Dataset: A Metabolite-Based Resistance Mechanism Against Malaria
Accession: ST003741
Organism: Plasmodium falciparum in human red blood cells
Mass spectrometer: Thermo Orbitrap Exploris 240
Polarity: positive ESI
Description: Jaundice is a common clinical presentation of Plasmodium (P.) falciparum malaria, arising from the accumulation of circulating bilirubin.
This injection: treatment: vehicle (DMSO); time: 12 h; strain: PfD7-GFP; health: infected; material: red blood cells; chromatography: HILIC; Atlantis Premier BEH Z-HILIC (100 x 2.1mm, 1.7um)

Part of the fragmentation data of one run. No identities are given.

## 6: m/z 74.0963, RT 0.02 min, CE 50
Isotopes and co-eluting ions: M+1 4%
main peaks (over 25%): [74.0963]
other peaks (up to 25%): [46.0650]

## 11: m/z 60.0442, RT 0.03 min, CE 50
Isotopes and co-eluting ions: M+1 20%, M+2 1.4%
main peaks (over 25%): [43.0178,60.0443]
other peaks (up to 25%): [42.0337]

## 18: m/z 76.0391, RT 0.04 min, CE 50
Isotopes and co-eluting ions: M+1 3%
main peaks (over 25%): [59.3153,76.0392]

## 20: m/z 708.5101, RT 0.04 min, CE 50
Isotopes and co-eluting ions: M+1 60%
main peaks (over 25%): [327.0761,383.1406,439.1990,495.2661,551.3306,607.3911]
other peaks (up to 25%): [572.8030]

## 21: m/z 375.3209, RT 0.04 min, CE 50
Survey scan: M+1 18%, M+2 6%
main peaks (over 25%): [61.7010,110.1936,126.1540,134.1340,171.7400]

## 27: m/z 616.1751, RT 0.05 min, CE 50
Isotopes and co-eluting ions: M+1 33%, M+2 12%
main peaks (over 25%): [498.1498,557.1622,616.1738]
other peaks (up to 25%): [189.8229,497.1437]

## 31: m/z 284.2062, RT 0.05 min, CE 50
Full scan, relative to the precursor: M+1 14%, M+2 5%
main peaks (over 25%): [211.1791,259.0049]

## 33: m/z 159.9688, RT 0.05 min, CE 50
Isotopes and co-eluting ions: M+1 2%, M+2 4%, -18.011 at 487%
main peaks (over 25%): [50.4753,78.0346,94.5701,157.2091]

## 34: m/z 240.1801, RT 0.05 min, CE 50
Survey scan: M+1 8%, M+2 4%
main peaks (over 25%): [68.1360,74.6232,124.6955]

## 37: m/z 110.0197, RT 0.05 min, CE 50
main peaks (over 25%): [42.0337,77.9986,87.0039,110.0197]
other peaks (up to 25%): [68.9932,90.0083]

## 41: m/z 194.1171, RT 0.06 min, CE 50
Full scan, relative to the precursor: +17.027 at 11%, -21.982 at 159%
main peaks (over 25%): [77.3936,89.3984,92.2044,95.4012,157.2968]

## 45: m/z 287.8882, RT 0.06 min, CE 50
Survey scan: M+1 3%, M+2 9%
main peaks (over 25%): [64.1744,64.3686,79.4236,82.8223,117.0520,157.6001,208.8834]

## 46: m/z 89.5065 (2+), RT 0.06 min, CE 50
main peaks (over 25%): [44.0494,44.6885,45.2798,54.9407,70.4293,72.0807,77.1997,92.7090,126.5614]

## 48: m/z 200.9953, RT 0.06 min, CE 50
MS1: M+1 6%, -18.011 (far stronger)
main peaks (over 25%): [64.3870,145.7381,148.5074,154.5162,170.4364]

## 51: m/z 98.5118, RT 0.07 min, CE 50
main peaks (over 25%): [40.1523,40.3165,55.6894,74.0618]

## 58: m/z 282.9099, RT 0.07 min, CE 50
main peaks (over 25%): [63.1044,77.8302,78.4517,89.0596,99.2757,243.8981]

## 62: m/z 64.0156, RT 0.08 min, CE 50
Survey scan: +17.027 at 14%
main peaks (over 25%): [43.9644,45.8513]

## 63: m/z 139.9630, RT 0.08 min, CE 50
main peaks (over 25%): [46.0225,62.3240,93.2320,102.8816]

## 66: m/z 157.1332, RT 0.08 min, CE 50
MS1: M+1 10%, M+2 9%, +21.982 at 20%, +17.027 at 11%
main peaks (over 25%): [40.0429,44.0460,46.0383,48.0666,52.9656,54.0095,60.0390,71.9438,73.0440,76.9764,93.0487,93.9280,97.9881,142.9692,149.9139]

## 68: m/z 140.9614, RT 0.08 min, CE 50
main peaks (over 25%): [51.2834,60.0323]

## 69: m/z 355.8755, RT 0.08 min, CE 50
main peaks (over 25%): [64.9220,142.7232,144.2738,144.3614,205.7683,294.4338]

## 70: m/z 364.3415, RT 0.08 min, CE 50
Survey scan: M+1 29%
main peaks (over 25%): [75.3376,121.1785,128.4305,181.9769]

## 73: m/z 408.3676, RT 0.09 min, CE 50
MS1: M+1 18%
main peaks (over 25%): [53.7130,60.3191,78.4252,135.3609,181.4201,182.7114,261.0843,354.7823]

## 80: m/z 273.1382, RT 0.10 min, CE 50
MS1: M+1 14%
main peaks (over 25%): [98.9974,114.1133,118.0320,131.8647,167.0726,180.0809,220.1505,273.1404]

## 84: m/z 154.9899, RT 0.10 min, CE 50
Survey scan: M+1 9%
main peaks (over 25%): [41.9282,53.9192,55.1182,73.7171,73.7674,99.2567,137.8308,141.5562]

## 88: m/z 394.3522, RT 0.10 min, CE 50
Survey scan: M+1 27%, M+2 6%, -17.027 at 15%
main peaks (over 25%): [120.1236,123.8408,134.0971,142.8243,205.7750,251.1677,261.0204,323.2563]

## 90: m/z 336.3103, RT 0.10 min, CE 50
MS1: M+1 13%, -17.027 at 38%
main peaks (over 25%): [83.6762,94.1320,198.4231]

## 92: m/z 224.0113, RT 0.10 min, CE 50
main peaks (over 25%): [52.1606,54.4351,55.9417,58.8719,135.6443,212.2403,214.1500]

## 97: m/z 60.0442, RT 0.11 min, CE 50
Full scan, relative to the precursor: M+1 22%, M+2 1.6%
main peaks (over 25%): [43.0178,60.0443]
other peaks (up to 25%): [42.0337]

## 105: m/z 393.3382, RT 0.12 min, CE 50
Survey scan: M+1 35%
main peaks (over 25%): [322.2531]
other peaks (up to 25%): [171.0632,250.1586,251.1668]

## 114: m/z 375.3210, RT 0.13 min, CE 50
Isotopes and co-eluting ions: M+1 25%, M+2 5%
main peaks (over 25%): [67.2104,106.0622,111.7439,132.5141,198.1768,290.5618]

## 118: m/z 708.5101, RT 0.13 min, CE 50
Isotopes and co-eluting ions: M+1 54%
main peaks (over 25%): [327.0786,383.1387,439.2066,495.2650,551.3252,607.3903]

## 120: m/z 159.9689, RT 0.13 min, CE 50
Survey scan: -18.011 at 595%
main peaks (over 25%): [42.0355,45.6652,130.7674]

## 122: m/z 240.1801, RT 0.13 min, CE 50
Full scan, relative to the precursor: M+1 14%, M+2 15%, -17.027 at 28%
main peaks (over 25%): [55.9454,81.3386,95.1544,103.7578,147.1560]

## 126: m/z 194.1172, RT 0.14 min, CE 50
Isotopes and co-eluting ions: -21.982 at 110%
main peaks (over 25%): [58.0651,135.0438,194.1178]
other peaks (up to 25%): [63.0184]

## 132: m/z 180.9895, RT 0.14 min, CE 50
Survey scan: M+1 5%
main peaks (over 25%): [99.3193]

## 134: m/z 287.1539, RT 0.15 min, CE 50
main peaks (over 25%): [97.0050,177.0670,180.0806,181.0889]

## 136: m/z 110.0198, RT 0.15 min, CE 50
main peaks (over 25%): [42.0339,48.0601,77.9989,87.0038,92.0060]

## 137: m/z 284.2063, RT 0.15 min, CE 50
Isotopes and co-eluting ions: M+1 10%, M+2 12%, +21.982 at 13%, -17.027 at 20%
main peaks (over 25%): [92.9293,230.3369]

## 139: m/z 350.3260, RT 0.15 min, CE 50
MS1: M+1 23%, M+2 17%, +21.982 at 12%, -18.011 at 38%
main peaks (over 25%): [66.7321,70.8349,72.2740,151.8468]

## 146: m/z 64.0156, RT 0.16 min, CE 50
main peaks (over 25%): [40.0079,40.0106,40.6253,40.8012,41.0399,41.2352,42.1536,42.5559,43.3914,45.9608,46.2026,46.6732,47.2458,47.9245,48.7767,49.4627,50.7434,51.5373,53.4894,53.9680,55.1420,57.5250]

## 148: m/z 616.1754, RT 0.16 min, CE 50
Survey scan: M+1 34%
main peaks (over 25%): [218.0011,497.1369,498.1516,557.1629,616.1755]

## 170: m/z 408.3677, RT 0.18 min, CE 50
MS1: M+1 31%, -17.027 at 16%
main peaks (over 25%): [133.0874,196.1456,218.2659,299.2815]

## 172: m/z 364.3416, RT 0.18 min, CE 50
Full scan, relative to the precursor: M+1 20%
main peaks (over 25%): [57.1959,72.2671,83.1656,95.4686,96.3251,109.3764,241.7069,248.7480]

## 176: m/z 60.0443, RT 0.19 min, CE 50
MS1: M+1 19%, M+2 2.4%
main peaks (over 25%): [43.0178,60.0443]
other peaks (up to 25%): [42.0338]

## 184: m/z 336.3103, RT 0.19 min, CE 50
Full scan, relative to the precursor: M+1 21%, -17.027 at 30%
main peaks (over 25%): [55.7449,66.3021,211.4898,217.7063,262.6134,262.6531]

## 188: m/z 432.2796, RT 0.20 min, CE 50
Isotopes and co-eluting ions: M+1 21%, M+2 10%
main peaks (over 25%): [52.7926,58.6560,89.3163,95.2805,98.4741,107.3270,116.2622,128.1871,175.0416,292.6669]

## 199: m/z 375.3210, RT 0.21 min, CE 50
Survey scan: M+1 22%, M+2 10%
main peaks (over 25%): [75.3656,81.6036,103.6373,134.6721,168.2853]

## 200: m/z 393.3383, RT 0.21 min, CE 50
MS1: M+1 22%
main peaks (over 25%): [322.2530]
other peaks (up to 25%): [66.9854,236.1497,250.1621,251.1661,299.2564]

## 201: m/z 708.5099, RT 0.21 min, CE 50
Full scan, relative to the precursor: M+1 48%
main peaks (over 25%): [327.0769,383.1436,439.2018,495.2657,551.3257]
other peaks (up to 25%): [125.9600,132.1206,251.0492,334.2068,607.3936]

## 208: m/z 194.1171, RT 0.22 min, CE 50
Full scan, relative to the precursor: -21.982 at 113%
main peaks (over 25%): [107.0486,135.0438,194.1180]
other peaks (up to 25%): [58.0651,69.0117]
